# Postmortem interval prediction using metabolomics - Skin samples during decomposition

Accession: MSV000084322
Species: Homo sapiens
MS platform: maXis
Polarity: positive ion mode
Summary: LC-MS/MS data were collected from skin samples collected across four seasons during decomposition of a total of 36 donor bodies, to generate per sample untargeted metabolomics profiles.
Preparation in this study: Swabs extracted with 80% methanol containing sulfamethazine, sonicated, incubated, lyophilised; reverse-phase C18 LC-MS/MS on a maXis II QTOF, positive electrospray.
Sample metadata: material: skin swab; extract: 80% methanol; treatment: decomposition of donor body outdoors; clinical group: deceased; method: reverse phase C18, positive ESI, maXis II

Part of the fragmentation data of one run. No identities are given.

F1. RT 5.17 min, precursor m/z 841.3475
157.103[31]
169.107[30]
171.104[35]
191.085[38]
193.096[27]
247.105[27]
259.137[56]
261.146[26]
267.152[29]
279.175[72]
297.192[38]
301.136[29]
321.167[32]
337.109[29]
339.207[73]
347.214[28]
366.122[34]
395.182[29]
417.196[29]
473.215[36]
481.221[44]
541.239[68]
601.212[37]
601.263[53]
602.284[30]
628.237[30]
661.291[68]
721.310[74]
722.287[33]
781.126[36]
781.231[30]
781.336[239]
782.261[38]
782.318[66]
839.341[31]
841.345[1000]

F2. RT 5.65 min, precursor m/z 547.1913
151.117[21]
177.102[21]
214.153[21]
233.070[104]
234.081[41]
265.215[24]
271.053[21]
319.227[21]
337.103[1000]
337.231[56]
338.005[21]
338.059[53]
338.110[148]
339.107[34]
387.180[24]
423.137[27]
424.148[28]
447.259[22]
545.179[127]
545.275[37]
545.323[42]
545.371[58]

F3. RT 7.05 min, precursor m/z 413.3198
83.084[21]
95.086[26]
105.072[24]
111.102[30]
127.077[19]
162.144[27]
173.140[14]
176.997[13]
201.157[17]
205.134[24]
211.038[19]
227.119[18]
229.019[14]
229.189[14]
233.230[18]
241.174[26]
257.962[19]
267.046[18]
282.161[17]
297.190[19]
297.260[21]
299.226[19]
299.250[15]
300.287[29]
307.276[15]
351.240[17]
359.148[14]
376.271[24]
385.260[17]
393.253[18]
395.302[22]
395.347[32]
396.371[15]
397.272[13]
411.306[26]
413.324[1000]

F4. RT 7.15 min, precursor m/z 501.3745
117.097[43]
142.090[48]
151.142[50]
187.027[54]
191.032[38]
194.993[44]
215.126[62]
240.998[65]
250.086[42]
261.089[149]
275.145[49]
281.211[99]
284.154[59]
294.776[42]
298.236[53]
315.095[78]
315.185[39]
355.294[54]
369.079[53]
369.229[41]
419.310[43]
421.333[44]
436.350[42]
438.326[38]
443.281[79]
445.189[59]
457.306[38]
459.314[37]
460.316[47]
467.347[54]
480.403[42]
498.221[57]
498.417[36]
499.289[78]
499.376[42]
501.369[1000]

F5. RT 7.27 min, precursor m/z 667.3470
175.079[60]
179.106[60]
209.112[69]
227.174[70]
233.179[56]
237.134[58]
277.175[54]
325.196[286]
326.168[91]
326.198[75]
337.158[71]
350.958[59]
355.145[94]
355.226[75]
359.252[45]
363.132[71]
365.030[102]
365.066[103]
365.136[1000]
366.142[247]
367.157[80]
382.132[66]
386.240[61]
387.177[53]
413.262[80]
425.292[59]
523.417[72]
545.263[46]
564.327[46]
605.422[47]
639.452[50]
664.460[75]
665.318[115]
665.365[88]
665.420[94]
665.479[52]

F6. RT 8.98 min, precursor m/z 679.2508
89.063[127]
99.011[137]
111.121[137]
164.112[137]
203.179[114]
229.200[144]
255.033[111]
285.224[122]
303.178[162]
305.169[134]
315.200[122]
326.268[114]
333.293[134]
337.107[532]
338.097[215]
363.225[167]
365.130[1000]
366.063[124]
366.122[172]
375.173[124]
380.264[134]
384.369[122]
394.252[122]
439.190[160]
495.199[195]
495.233[116]
521.393[134]
529.320[162]
551.293[119]
659.911[122]
663.442[299]
663.495[119]
675.452[122]
675.471[165]
676.517[122]
677.489[190]

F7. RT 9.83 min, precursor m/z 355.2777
117.051[53]
117.962[53]
121.069[199]
194.079[53]
204.814[32]
253.184[53]
277.197[53]
297.031[79]
355.280[1000]
